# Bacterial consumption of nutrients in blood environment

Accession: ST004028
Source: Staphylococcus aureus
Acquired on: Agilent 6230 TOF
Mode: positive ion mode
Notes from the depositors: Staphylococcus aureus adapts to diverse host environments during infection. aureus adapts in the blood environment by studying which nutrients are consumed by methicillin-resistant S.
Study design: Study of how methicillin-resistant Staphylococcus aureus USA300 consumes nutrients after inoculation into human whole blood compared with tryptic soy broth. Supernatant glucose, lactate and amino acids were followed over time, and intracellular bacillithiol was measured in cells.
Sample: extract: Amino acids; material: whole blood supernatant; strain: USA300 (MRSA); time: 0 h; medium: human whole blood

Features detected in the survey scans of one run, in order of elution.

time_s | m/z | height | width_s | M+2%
817 | 266.168 | 9.6e3 | 7 | -
818 | 287.093 | 1.1e4 | 60 | -
818 | 265.176 | 1.1e4 | 13 | -
819 | 338.518 | 3.7e4 | 13 | -
819 | 127.069 | 2.6e4 | 19 | -
819 | 429.267 | 1.0e4 | 12 | -
819 | 158.080 | 9.1e3 | 44 | -
820 | 279.141 | 1.3e4 | 12 | -
820 | 507.259 | 7.8e3 | 9 | -
821 | 194.163 | 3.1e4 | 26 | -
821 | 211.092 | 2.3e4 | 119 | -
821 | 76.036 | 1.5e4 | 38 | -
821 | 339.193 | 1.2e4 | 18 | -
821 | 253.831 | 1.0e4 | 12 | -
821 | 191.064 | 8.7e3 | 36 | -
822 | 249.830 | 3.2e4 | 13 | -
822 | 250.176 | 2.9e4 | 11 | -
822 | 374.241 | 2.0e4 | 13 | -
822 | 271.110 | 1.8e4 | 40 | -
822 | 223.093 | 1.7e4 | 23 | -
822 | 310.061 | 9.2e3 | 15 | -
822 | 272.094 | 8.4e3 | 35 | -
823 | 127.031 | 3.3e4 | 19 | -
823 | 283.104 | 1.7e4 | 139 | -
824 | 251.122 | 2.1e4 | 47 | -
824 | 335.299 | 1.2e4 | 16 | -
824 | 285.278 | 8.6e3 | 6 | -
825 | 343.852 | 1.0e4 | 12 | -
825 | 192.061 | 9.9e3 | 21 | -
825 | 213.208 | 8.3e3 | 14 | -
826 | 249.110 | 1.3e4 | 11 | -
826 | 233.084 | 1.1e4 | 7 | -
826 | 263.170 | 9.2e3 | 5 | -
827 | 76.033 | 1.7e4 | 8 | -
827 | 216.078 | 8.3e3 | 41 | -
828 | 127.045 | 3.2e4 | 26 | -
828 | 278.213 | 2.3e4 | 294 | -
828 | 285.103 | 1.1e4 | 7 | -
828 | 280.191 | 1.0e4 | 7 | -
830 | 533.611 | 3.5e4 | 15 | -
830 | 278.209 | 1.7e4 | 15 | -
830 | 144.119 | 1.3e4 | 73 | -
830 | 281.160 | 1.2e4 | 7 | -
831 | 295.154 | 2.9e4 | 158 | -
831 | 399.222 | 9.7e3 | 6 | -
832 | 277.137 | 8.1e3 | 7 | -
833 | 106.951 | 1.2e4 | 294 | -
833 | 445.297 | 9.2e3 | 16 | -
833 | 189.062 | 8.9e3 | 11 | -
833 | 459.310 | 8.6e3 | 15 | -
833 | 595.784 | 8.1e3 | 16 | -
834 | 598.288 | 3.0e4 | 18 | -
834 | 609.282 | 1.1e4 | 19 | -
834 | 327.119 | 9.6e3 | 7 | -
834 | 228.198 | 8.8e3 | 143 | -
835 | 248.093 | 1.3e4 | 15 | -
835 | 606.280 | 1.0e4 | 18 | -
835 | 397.525 | 8.5e3 | 18 | -
835 | 188.058 | 8.0e3 | 23 | -
836 | 587.294 | 5.0e4 | 19 | -
836 | 268.251 | 1.1e4 | 22 | -
836 | 595.284 | 1.1e4 | 19 | -
836 | 236.101 | 1.1e4 | 13 | -
836 | 159.003 | 1.0e4 | 8 | -
837 | 598.789 | 1.9e4 | 17 | -
837 | 309.142 | 1.1e4 | 60 | -
838 | 307.139 | 9.7e3 | 77 | -
838 | 213.144 | 9.2e3 | 29 | -
838 | 219.061 | 7.9e3 | 29 | -
839 | 295.207 | 1.8e4 | 73 | -
839 | 232.107 | 9.0e3 | 10 | -
839 | 279.212 | 8.1e3 | 20 | -
841 | 254.236 | 2.5e4 | 17 | -
841 | 281.248 | 1.2e4 | 19 | -
841 | 246.125 | 1.0e4 | 33 | -
841 | 351.187 | 9.2e3 | 37 | -
841 | 254.107 | 8.2e3 | 11 | -
842 | 249.106 | 1.4e4 | 18 | -
843 | 132.088 | 2.4e4 | 14 | -
843 | 311.152 | 2.0e4 | 105 | -
843 | 293.151 | 1.9e4 | 9 | -
843 | 170.076 | 1.0e4 | 68 | -
844 | 251.176 | 8.5e3 | 15 | -
845 | 279.141 | 1.3e4 | 6 | -
845 | 233.087 | 1.1e4 | 36 | -
845 | 112.550 | 1.1e4 | 21 | -
845 | 262.097 | 9.5e3 | 31 | -
845 | 266.148 | 9.0e3 | 4 | -
845 | 297.153 | 8.6e3 | 22 | -
847 | 223.096 | 1.6e4 | 47 | -
847 | 238.113 | 1.0e4 | 39 | -
847 | 142.078 | 7.9e3 | 15 | -
848 | 193.155 | 8.4e3 | 63 | -
849 | 428.225 | 2.2e4 | 20 | -
849 | 246.079 | 1.5e4 | 9 | -
849 | 285.101 | 1.1e4 | 62 | -
850 | 271.107 | 1.7e4 | 83 | -
850 | 144.119 | 1.3e4 | 26 | -
850 | 263.170 | 9.1e3 | 7 | -
851 | 158.968 | 1.1e4 | 8 | -
